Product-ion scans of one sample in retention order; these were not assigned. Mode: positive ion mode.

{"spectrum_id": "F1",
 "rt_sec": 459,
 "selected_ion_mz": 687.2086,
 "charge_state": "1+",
 "mass": [107.0492, 133.0652, 145.0654, 147.0811, 153.0187, 175.2022, 187.1124, 190.0875, 328.0005, 369.1414],
 "height": [100, 14, 6, 20, 65, 5, 39, 8, 6, 6]}

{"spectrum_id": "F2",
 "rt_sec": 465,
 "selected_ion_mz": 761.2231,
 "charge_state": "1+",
 "mass": [165.0547, 187.0369, 211.0367, 255.0626, 350.0772, 365.1005, 366.1028, 419.1105, 420.1156],
 "height": [9, 6, 6, 11, 4, 26, 5, 100, 10]}

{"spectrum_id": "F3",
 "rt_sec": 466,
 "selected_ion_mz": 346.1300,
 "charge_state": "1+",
 "mass": [284.0947, 299.0825, 300.0925, 301.0968, 302.0996, 312.0896, 313.0970, 315.0759, 316.0796, 329.0930, 330.0996, 331.1025, 346.1268],
 "height": [15, 13, 10, 46, 11, 5, 9, 24, 6, 45, 100, 22, 88]}

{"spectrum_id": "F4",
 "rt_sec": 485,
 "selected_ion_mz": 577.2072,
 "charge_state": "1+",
 "mass": [80.0237, 144.9530, 154.9987, 383.0909, 400.1285, 410.1148, 412.0929, 413.1015, 427.1168, 428.1258, 431.1489, 443.1084, 445.1285, 457.1275, 459.1446, 471.1445, 472.1524, 473.1592, 474.1653, 503.1698, 535.0039, 569.0214],
 "height": [5, 7, 5, 9, 7, 37, 12, 27, 66, 68, 30, 10, 35, 7, 38, 82, 65, 55, 10, 100, 7, 8]}

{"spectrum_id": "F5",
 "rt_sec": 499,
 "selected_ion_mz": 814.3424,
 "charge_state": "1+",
 "mass": [53.0560, 106.0289, 119.0462, 148.0396, 156.9350, 202.0503, 584.2497, 585.2582, 776.1255],
 "height": [6, 10, 8, 46, 8, 36, 100, 12, 9]}

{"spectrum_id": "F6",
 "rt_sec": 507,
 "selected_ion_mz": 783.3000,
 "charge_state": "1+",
 "mass": [83.0494, 207.0990, 225.0157, 397.1628, 398.1660, 409.1261, 410.1299],
 "height": [11, 9, 9, 41, 6, 100, 10]}

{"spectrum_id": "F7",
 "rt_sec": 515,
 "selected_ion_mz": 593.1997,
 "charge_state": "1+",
 "mass": [50.9878, 69.9811, 88.0122, 106.0444, 161.0049, 171.0810, 186.0283, 189.8540, 200.1226, 299.0890, 317.0994, 318.1051, 490.1269, 593.1998],
 "height": [2, 3, 2, 3, 2, 3, 4, 3, 3, 31, 38, 3, 4, 100]}

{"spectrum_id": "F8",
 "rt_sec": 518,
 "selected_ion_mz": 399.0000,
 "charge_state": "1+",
 "mass": [320.0446, 324.9664, 338.9828, 339.9905, 340.9938, 355.0139, 366.9775, 367.9811],
 "height": [7, 7, 4, 100, 10, 23, 42, 5]}

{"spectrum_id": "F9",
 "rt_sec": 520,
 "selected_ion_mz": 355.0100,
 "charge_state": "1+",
 "mass": [308.9006, 320.0449, 339.9906, 340.9937, 355.0140],
 "height": [6, 14, 98, 7, 100]}

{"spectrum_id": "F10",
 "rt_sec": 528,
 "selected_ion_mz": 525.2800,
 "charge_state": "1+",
 "mass": [215.1429, 227.1070, 243.1382, 245.1173, 261.1485, 262.1534, 293.1743, 475.2483, 476.2526, 493.2595],
 "height": [5, 11, 5, 8, 100, 21, 5, 14, 5, 10]}

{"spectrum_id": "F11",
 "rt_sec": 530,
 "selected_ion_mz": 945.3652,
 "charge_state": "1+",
 "mass": [186.0655, 367.1521, 367.2460, 368.1552, 601.2039],
 "height": [15, 100, 70, 7, 14]}

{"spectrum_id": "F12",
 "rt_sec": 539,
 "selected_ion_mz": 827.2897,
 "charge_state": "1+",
 "mass": [83.0494, 225.0158, 238.9953, 254.0187, 255.0263, 411.1420, 412.1453, 439.1368, 440.1401],
 "height": [6, 4, 7, 11, 9, 54, 6, 100, 11]}

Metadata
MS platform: Q-Exactive plus
Preparation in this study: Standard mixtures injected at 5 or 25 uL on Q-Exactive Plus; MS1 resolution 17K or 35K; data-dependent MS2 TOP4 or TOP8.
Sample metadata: method: MS1 resolution 35K, TOP4; dose: concentration level 1; material: NIH standard mixture; run type: standard
Title: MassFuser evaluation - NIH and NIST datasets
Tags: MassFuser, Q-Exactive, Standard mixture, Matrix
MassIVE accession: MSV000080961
